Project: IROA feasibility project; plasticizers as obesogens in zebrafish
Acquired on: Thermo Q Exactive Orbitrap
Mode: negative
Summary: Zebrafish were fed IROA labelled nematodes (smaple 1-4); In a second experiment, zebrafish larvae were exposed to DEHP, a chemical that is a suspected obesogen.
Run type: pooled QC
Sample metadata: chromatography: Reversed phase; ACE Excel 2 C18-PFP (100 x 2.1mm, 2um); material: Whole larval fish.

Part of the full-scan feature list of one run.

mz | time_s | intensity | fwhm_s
464.303 | 628 | 1.5e6 | 2
367.157 | 628 | 2.3e7 | 2
435.145 | 629 | 9.2e5 | 3
227.129 | 630 | 3.9e6 | 2
168.030 | 634 | 5.9e5 | 8
242.176 | 635 | 2.2e6 | 2
271.154 | 637 | 7.6e5 | 2
397.206 | 638 | 1.3e6 | 2
369.173 | 638 | 9.6e6 | 2
437.162 | 638 | 6.4e5 | 3
448.307 | 639 | 1.1e6 | 2
359.172 | 640 | 9.1e5 | 3
403.197 | 643 | 6.2e5 | 2
510.253 | 644 | 5.4e5 | 2
341.157 | 644 | 4.3e6 | 3
273.171 | 644 | 1.2e8 | 2
309.146 | 644 | 3.0e6 | 2
547.348 | 644 | 1.1e6 | 2
569.329 | 645 | 1.7e6 | 2
331.131 | 645 | 6.0e5 | 3
359.172 | 645 | 1.9e6 | 2
174.956 | 648 | 1.6e6 | 39
273.171 | 650 | 3.1e6 | 2
359.172 | 652 | 2.7e6 | 2
483.269 | 653 | 1.6e6 | 2
156.067 | 653 | 4.6e7 | 3
230.140 | 653 | 1.9e7 | 3
298.126 | 653 | 2.3e6 | 3
461.286 | 653 | 7.0e5 | 2
273.171 | 654 | 2.1e6 | 2
329.233 | 658 | 1.4e6 | 2
229.145 | 660 | 1.9e6 | 2
373.185 | 660 | 1.2e6 | 2
512.267 | 661 | 8.6e5 | 2
239.092 | 661 | 8.4e6 | 2
329.233 | 665 | 1.3e6 | 2
241.145 | 666 | 1.7e6 | 2
373.186 | 666 | 2.0e6 | 5
239.059 | 670 | 9.6e5 | 3
213.015 | 672 | 2.3e6 | 7
169.087 | 673 | 7.5e5 | 3
287.185 | 676 | 2.3e6 | 2
373.186 | 678 | 1.0e6 | 2
448.307 | 679 | 3.0e6 | 2
187.134 | 679 | 8.3e5 | 2
459.258 | 681 | 1.5e6 | 2
387.203 | 685 | 2.5e6 | 3
332.112 | 685 | 2.3e6 | 3
264.124 | 686 | 5.0e7 | 2
551.237 | 686 | 3.5e6 | 2
147.045 | 686 | 2.7e6 | 2
190.051 | 686 | 1.1e8 | 2
529.256 | 686 | 7.2e6 | 2
91.003 | 687 | 3.6e6 | 467
568.267 | 687 | 2.8e6 | 2
590.245 | 687 | 9.2e5 | 2
448.307 | 687 | 1.9e6 | 2
229.061 | 688 | 2.2e7 | 2
303.134 | 688 | 1.9e7 | 2
607.278 | 688 | 2.5e6 | 2
629.257 | 688 | 1.1e6 | 2
371.122 | 688 | 1.8e6 | 2
174.956 | 691 | 1.2e6 | 67
243.160 | 691 | 7.0e5 | 2
244.908 | 692 | 5.5e5 | 3
387.203 | 693 | 1.2e7 | 2
409.183 | 693 | 1.2e6 | 2
180.103 | 698 | 7.6e5 | 3
255.160 | 700 | 5.4e5 | 3
329.233 | 700 | 1.2e6 | 4
301.201 | 705 | 4.5e6 | 2
401.219 | 706 | 8.2e6 | 2
423.201 | 706 | 8.7e5 | 3
241.088 | 719 | 2.9e6 | 2
315.217 | 723 | 6.0e5 | 2
415.232 | 724 | 9.9e6 | 3
437.214 | 724 | 1.0e6 | 3
170.074 | 727 | 5.8e5 | 2
185.098 | 727 | 1.1e6 | 2
229.088 | 727 | 5.8e5 | 2
293.177 | 727 | 2.9e6 | 2
350.028 | 729 | 1.9e6 | 3
267.123 | 730 | 1.9e6 | 2
309.170 | 731 | 5.4e5 | 3
315.217 | 734 | 9.3e5 | 2
429.248 | 743 | 5.6e6 | 3
451.230 | 743 | 6.1e5 | 3
265.147 | 751 | 7.7e5 | 3
420.249 | 753 | 2.0e6 | 2
410.222 | 753 | 5.9e5 | 2
512.300 | 756 | 1.7e6 | 3
239.129 | 757 | 5.9e5 | 3
443.264 | 763 | 3.3e7 | 2
465.248 | 763 | 2.4e6 | 3
293.177 | 766 | 4.8e6 | 2
313.078 | 768 | 6.8e5 | 3
538.316 | 770 | 1.8e6 | 3
476.277 | 774 | 7.1e5 | 3
500.276 | 775 | 1.0e6 | 2
315.254 | 778 | 1.9e6 | 3
564.330 | 781 | 3.1e6 | 3
588.332 | 782 | 1.1e6 | 3
457.281 | 783 | 1.0e6 | 3
476.277 | 783 | 3.3e6 | 2
524.280 | 783 | 8.4e5 | 3
500.276 | 783 | 1.8e6 | 2
317.059 | 784 | 1.2e6 | 2
231.022 | 784 | 9.3e5 | 2
526.313 | 786 | 7.7e5 | 3
612.330 | 788 | 8.4e5 | 3
588.329 | 789 | 3.8e6 | 3
564.331 | 790 | 1.5e7 | 3
632.316 | 791 | 6.6e5 | 4
277.182 | 795 | 9.2e5 | 2
194.082 | 799 | 5.9e5 | 2
471.297 | 803 | 9.3e5 | 2
540.329 | 806 | 6.6e6 | 4
452.277 | 807 | 1.4e6 | 3
590.347 | 811 | 1.6e6 | 3
277.144 | 813 | 1.5e6 | 3
608.318 | 815 | 7.0e5 | 8
529.339 | 816 | 5.5e5 | 2
540.330 | 817 | 2.8e7 | 4
478.294 | 819 | 1.4e6 | 3
566.344 | 819 | 7.8e5 | 4
566.345 | 828 | 8.4e6 | 4
165.041 | 834 | 8.8e5 | 3
221.154 | 839 | 6.9e5 | 3
554.344 | 850 | 7.4e5 | 4
233.155 | 853 | 6.9e5 | 3
480.310 | 870 | 1.8e6 | 3
568.363 | 874 | 1.9e6 | 5
699.435 | 876 | 1.0e6 | 2
568.363 | 884 | 1.0e7 | 6
239.059 | 889 | 1.1e6 | 3
301.217 | 920 | 6.3e5 | 2
277.217 | 928 | 9.2e5 | 2
239.059 | 941 | 8.9e5 | 3
327.233 | 944 | 2.2e6 | 3
253.217 | 956 | 5.9e5 | 3
303.233 | 959 | 4.5e6 | 3
339.231 | 962 | 2.7e6 | 3
279.232 | 974 | 1.0e7 | 3
347.219 | 974 | 8.2e5 | 3
106.041 | 978 | 7.3e5 | 4
313.078 | 1002 | 5.6e5 | 3
830.594 | 1009 | 5.6e5 | 114
112.985 | 1013 | 4.5e6 | 334
103.017 | 1021 | 1.3e6 | 1
149.046 | 1021 | 5.6e5 | 3
92.025 | 1021 | 5.2e6 | 5
110.036 | 1021 | 2.3e6 | 3
107.036 | 1021 | 1.8e6 | 3
172.063 | 1021 | 8.6e5 | 3
147.031 | 1022 | 9.2e5 | 3
158.047 | 1022 | 8.7e5 | 3
132.040 | 1022 | 6.5e5 | 3
116.025 | 1022 | 6.8e6 | 5
117.021 | 1022 | 4.4e6 | 4
122.036 | 1022 | 2.4e6 | 3
141.021 | 1022 | 1.9e6 | 2
130.041 | 1022 | 1.8e6 | 5
103.017 | 1022 | 1.7e6 | 4
143.036 | 1022 | 1.7e6 | 4
108.020 | 1022 | 1.6e6 | 3
104.025 | 1022 | 1.2e6 | 5
155.036 | 1022 | 1.2e6 | 1
157.051 | 1022 | 1.2e6 | 4
134.036 | 1022 | 1.1e6 | 3
118.005 | 1022 | 1.1e6 | 1
121.028 | 1022 | 1.1e6 | 5
132.020 | 1022 | 9.9e5 | 2
114.010 | 1022 | 9.5e5 | 1
170.047 | 1022 | 9.4e5 | 3
93.009 | 1022 | 9.3e5 | 5
129.033 | 1022 | 9.2e5 | 3
156.032 | 1022 | 8.7e5 | 3
142.016 | 1022 | 7.8e5 | 2
107.025 | 1022 | 7.2e5 | 2
142.041 | 1022 | 6.8e5 | 1
128.013 | 1022 | 6.7e5 | 1
117.033 | 1022 | 6.4e5 | 5
140.025 | 1022 | 6.4e5 | 1
128.025 | 1022 | 6.3e5 | 1
119.036 | 1022 | 6.2e5 | 4
102.009 | 1022 | 5.9e5 | 2
90.009 | 1022 | 6.3e6 | 5
118.041 | 1022 | 2.6e6 | 5
89.014 | 1022 | 2.2e6 | 4
91.030 | 1022 | 1.1e6 | 5
80.001 | 1022 | 5.4e5 | 5
131.036 | 1022 | 1.1e7 | 3
83.025 | 1022 | 9.7e6 | 3
106.041 | 1022 | 7.0e6 | 4
120.020 | 1022 | 2.1e6 | 6
105.033 | 1022 | 2.0e6 | 5
145.052 | 1022 | 1.9e6 | 4
130.028 | 1022 | 1.9e6 | 4
144.044 | 1022 | 1.7e6 | 5
119.049 | 1022 | 1.6e6 | 6
133.052 | 1022 | 1.6e6 | 3
120.057 | 1022 | 7.7e5 | 4
99.020 | 1022 | 6.6e5 | 3
82.017 | 1023 | 6.1e5 | 5
